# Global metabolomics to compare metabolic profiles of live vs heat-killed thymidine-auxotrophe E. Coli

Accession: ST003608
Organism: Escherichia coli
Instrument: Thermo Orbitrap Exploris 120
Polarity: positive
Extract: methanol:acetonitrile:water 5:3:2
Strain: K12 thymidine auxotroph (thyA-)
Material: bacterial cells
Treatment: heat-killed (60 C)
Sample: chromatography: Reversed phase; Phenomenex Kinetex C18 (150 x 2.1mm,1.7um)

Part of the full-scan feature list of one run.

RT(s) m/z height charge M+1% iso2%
225 221.994 2.9e5 - - -
225 130.035 2.7e5 - - -
225 314.943 2.3e5 - - -
225 142.984 2.2e5 - - -
225 387.792 2.1e5 2 63 -
225 410.312 2.1e5 - - -
225 134.031 2.1e5 - - -
225 255.939 2.1e5 - - -
225 95.047 2.0e5 - - -
225 408.246 1.8e5 - - -
225 331.915 1.8e5 - - -
225 373.717 1.7e5 - - -
225 355.932 1.7e5 - - -
225 726.597 1.6e5 - - -
225 178.982 1.5e5 - - -
225 230.005 1.5e5 - - -
225 187.995 1.2e5 - - -
225 82.053 1.1e5 - - -
225 133.033 9.2e5 - - -
225 398.787 8.9e5 1 44 20
225 91.009 8.7e5 - - -
225 184.485 7.8e5 - - -
225 91.006 6.8e5 - - -
225 140.962 6.4e5 - - -
225 69.994 6.2e5 - - -
225 70.013 5.9e5 - - -
225 120.536 5.7e5 - - -
225 78.999 5.6e5 - - -
225 112.967 5.5e5 - - -
225 121.023 5.4e5 - - -
225 397.283 5.1e5 - - -
225 91.028 4.5e5 - - -
225 419.300 4.5e5 1 45 -
225 157.988 4.0e5 - - -
225 101.012 3.9e5 - - -
225 332.911 3.9e5 - - -
225 131.035 3.9e5 - - -
225 120.526 3.9e5 - - -
225 312.943 3.9e5 - - -
225 114.518 3.7e5 - - -
225 307.900 3.5e5 - - -
225 101.010 3.5e5 - - -
225 454.293 3.2e5 - - -
225 102.533 3.2e5 - - -
225 182.022 3.1e5 - - -
225 163.491 3.0e5 - - -
225 152.047 3.0e5 - - -
225 494.812 2.7e5 - - -
225 286.892 2.4e5 - - -
225 92.004 2.4e5 - - -
225 131.055 2.4e5 - - -
225 208.039 2.3e5 - - -
225 327.919 2.2e5 - - -
225 249.957 2.1e5 - - -
225 124.964 1.9e5 - - -
225 103.561 1.8e5 - - -
225 326.937 1.6e5 - - -
225 254.148 1.5e5 - - -
225 286.906 1.4e5 - - -
225 546.488 1.4e5 - - -
225 103.032 1.4e5 - - -
225 400.740 1.3e5 - - -
225 385.724 1.2e5 - - -
225 512.822 1.1e5 - - -
225 84.960 1.1e5 - - -
225 271.917 9.1e5 - - -
225 117.960 8.5e5 - - -
225 143.997 7.6e5 - - -
225 143.981 7.5e5 - - -
225 153.993 6.7e5 - - -
225 200.996 6.3e5 - - -
225 386.732 6.0e5 2 52 -
225 224.012 5.8e5 - - -
225 417.294 5.7e5 2 73 -
225 104.030 5.7e5 - - -
225 123.049 4.4e5 - - -
225 154.486 4.3e5 - - -
225 82.022 3.7e5 - - -
225 261.465 3.3e5 - - -
225 98.961 3.2e5 - - -
225 139.018 3.1e5 - - -
225 416.291 3.0e5 - - -
225 160.984 2.9e5 - - -
225 396.279 2.9e5 - - -
225 133.975 2.9e5 - - -
225 399.740 2.8e5 - - -
225 480.309 2.5e5 - - -
225 378.746 2.4e5 - - -
225 137.987 2.4e5 - - -
225 83.517 2.2e5 - - -
225 246.162 2.0e5 - - -
225 341.924 2.0e5 - - -
225 287.894 1.6e5 - - -
225 386.789 1.5e5 - - -
225 415.287 1.4e5 - - -
225 93.503 1.4e5 - - -
225 179.985 1.3e5 - - -
225 372.717 4.0e5 - - -
225 131.023 3.7e5 - - -
225 466.293 3.3e5 - - -
